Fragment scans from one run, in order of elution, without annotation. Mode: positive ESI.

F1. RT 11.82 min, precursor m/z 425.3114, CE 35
- large, 30-100%: 90.9762, 220.9344, 288.9216
- medium, 5-30%: 89.9892, 94.0056, 105.8988, 115.0710, 116.0994, 201.2194, 376.8468, 414.8828

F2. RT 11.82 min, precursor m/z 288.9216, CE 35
- large, 30-100%: 90.9763, 171.1376
- medium, 5-30%: 57.0697, 104.0471, 127.9850, 208.1901, 220.9341, 223.1557, 273.2398

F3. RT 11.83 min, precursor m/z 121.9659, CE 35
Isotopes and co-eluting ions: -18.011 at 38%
- large, 30-100%: 83.9017, 93.0571, 94.0648, 95.0489

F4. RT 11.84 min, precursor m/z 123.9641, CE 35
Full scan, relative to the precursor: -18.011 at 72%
- large, 30-100%: 54.0148, 73.0862, 91.8881, 96.0438

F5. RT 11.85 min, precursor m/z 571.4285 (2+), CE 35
- large, 30-100%: 133.0855, 140.1518, 141.4244, 147.3388, 147.3494, 147.3585, 147.3684, 147.3784, 173.4555, 173.4629, 232.0995, 234.8152, 245.1694, 267.9209, 313.4760, 328.7160, 370.4985, 370.8466
- medium, 5-30%: 108.9257, 113.1058, 123.6854, 125.6313, 126.5915, 128.2757, 128.4606, 134.3571, 145.4982, 147.3307

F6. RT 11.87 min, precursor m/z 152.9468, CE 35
- large, 30-100%: 66.0398, 67.5428, 77.9121, 79.7812, 107.2052, 110.2997, 128.4732, 132.4458, 147.3368, 147.3463, 147.3561, 147.3656, 147.3742

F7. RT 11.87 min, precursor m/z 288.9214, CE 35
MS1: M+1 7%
- large, 30-100%: 90.9763, 171.1375
- medium, 5-30%: 57.0696, 75.9909, 220.9338, 268.0487, 281.0620

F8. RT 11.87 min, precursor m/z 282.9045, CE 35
- large, 30-100%: 89.0593, 133.0856, 149.0956
- medium, 5-30%: 57.0843, 74.9534, 114.9610, 273.0211

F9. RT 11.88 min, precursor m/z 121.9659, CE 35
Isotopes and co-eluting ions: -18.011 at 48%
- large, 30-100%: 93.0570, 97.8676, 108.0447

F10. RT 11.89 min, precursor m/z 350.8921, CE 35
- large, 30-100%: 64.9901, 89.0594, 90.9763, 103.9069, 151.0959, 196.0234

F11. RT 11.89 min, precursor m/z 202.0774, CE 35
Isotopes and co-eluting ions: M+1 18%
- large, 30-100%: 202.0771
- medium, 5-30%: 58.0649, 86.0961
- small, 0-5%: 70.9505, 115.0583

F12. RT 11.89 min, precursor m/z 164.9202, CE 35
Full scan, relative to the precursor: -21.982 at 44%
- large, 30-100%: 55.3798, 79.1883, 79.3788, 80.4683, 92.5034, 123.3534, 124.9255, 136.9465

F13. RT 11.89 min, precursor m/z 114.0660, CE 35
- large, 30-100%: 114.0658, 114.0910

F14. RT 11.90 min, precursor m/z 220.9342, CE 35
- large, 30-100%: 90.9763, 173.4540, 173.4634
- medium, 5-30%: 54.1128, 65.4138, 73.7927, 82.4059, 84.3101, 90.4609, 90.6663, 91.3764, 91.7134, 95.1740, 104.6964, 108.8266

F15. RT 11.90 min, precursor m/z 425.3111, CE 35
- large, 30-100%: 66.0157, 90.9763, 133.0243, 182.7912, 220.9335, 288.9210, 342.1385, 371.2619
- medium, 5-30%: 65.0100, 378.7063

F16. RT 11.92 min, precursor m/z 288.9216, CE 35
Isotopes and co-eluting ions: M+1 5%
- large, 30-100%: 57.0697, 90.9763
- medium, 5-30%: 171.1376, 220.9342, 275.9689

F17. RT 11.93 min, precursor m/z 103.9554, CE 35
- large, 30-100%: 51.9389, 58.0650, 62.9288
- medium, 5-30%: 56.9790

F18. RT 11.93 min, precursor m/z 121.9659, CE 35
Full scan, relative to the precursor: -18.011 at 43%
- large, 30-100%: 62.9288, 66.0290, 80.0493, 87.8855, 94.0646

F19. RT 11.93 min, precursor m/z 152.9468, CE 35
- large, 30-100%: 65.9980, 108.0073, 138.0656

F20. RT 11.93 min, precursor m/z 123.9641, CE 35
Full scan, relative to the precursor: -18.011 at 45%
- large, 30-100%: 54.0444, 54.0546

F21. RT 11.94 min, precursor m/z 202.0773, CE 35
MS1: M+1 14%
- large, 30-100%: 202.0773
- medium, 5-30%: 58.0649, 86.0961
- small, 0-5%: 59.0288, 102.0913, 114.8757, 120.1154, 133.1386, 138.8842, 145.0688

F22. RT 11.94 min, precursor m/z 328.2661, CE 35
- large, 30-100%: 75.0259, 89.0593, 93.0364, 98.9838, 117.0725, 133.0855
- medium, 5-30%: 76.0984, 109.8634, 255.1010, 283.1751, 294.0815

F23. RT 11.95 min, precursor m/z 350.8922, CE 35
- large, 30-100%: 67.9751, 90.9763, 106.9245, 151.0962, 184.1074

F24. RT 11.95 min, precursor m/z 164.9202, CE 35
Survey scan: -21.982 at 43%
- large, 30-100%: 66.8828, 66.9882, 81.9350, 164.9199

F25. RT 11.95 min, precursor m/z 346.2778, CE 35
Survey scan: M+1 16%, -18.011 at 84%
- large, 30-100%: 75.0257, 93.0363, 304.2299
- medium, 5-30%: 73.0629, 75.9148, 117.0727, 130.9587, 133.8796, 167.8899, 191.8482, 241.1900

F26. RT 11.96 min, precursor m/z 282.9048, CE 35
- large, 30-100%: 89.0594
- medium, 5-30%: 69.9925, 133.0854, 265.9636

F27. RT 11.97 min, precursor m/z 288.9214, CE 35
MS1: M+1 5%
- large, 30-100%: 90.9763, 171.1374
- medium, 5-30%: 57.0696, 79.1073, 128.9276, 155.0644, 162.1535, 220.9342, 237.9079, 255.8845, 260.1583

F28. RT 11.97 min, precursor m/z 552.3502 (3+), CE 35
- large, 30-100%: 173.4589
- medium, 5-30%: 142.6985, 152.7865, 185.6968, 232.7245, 306.0885, 306.8750, 342.1673, 535.4589, 559.0256, 1316.0020, 1556.9586

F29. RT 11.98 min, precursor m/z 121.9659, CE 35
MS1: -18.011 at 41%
- large, 30-100%: 62.9289, 80.0491, 105.0698

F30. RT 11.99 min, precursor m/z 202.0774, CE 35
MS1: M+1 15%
- large, 30-100%: 202.0772
- medium, 5-30%: 58.0649, 86.0963

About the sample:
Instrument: Obitrap ID-X Tribrid
Sample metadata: method: HILIC, positive ESI, metabolomics; run type: blank
Dataset: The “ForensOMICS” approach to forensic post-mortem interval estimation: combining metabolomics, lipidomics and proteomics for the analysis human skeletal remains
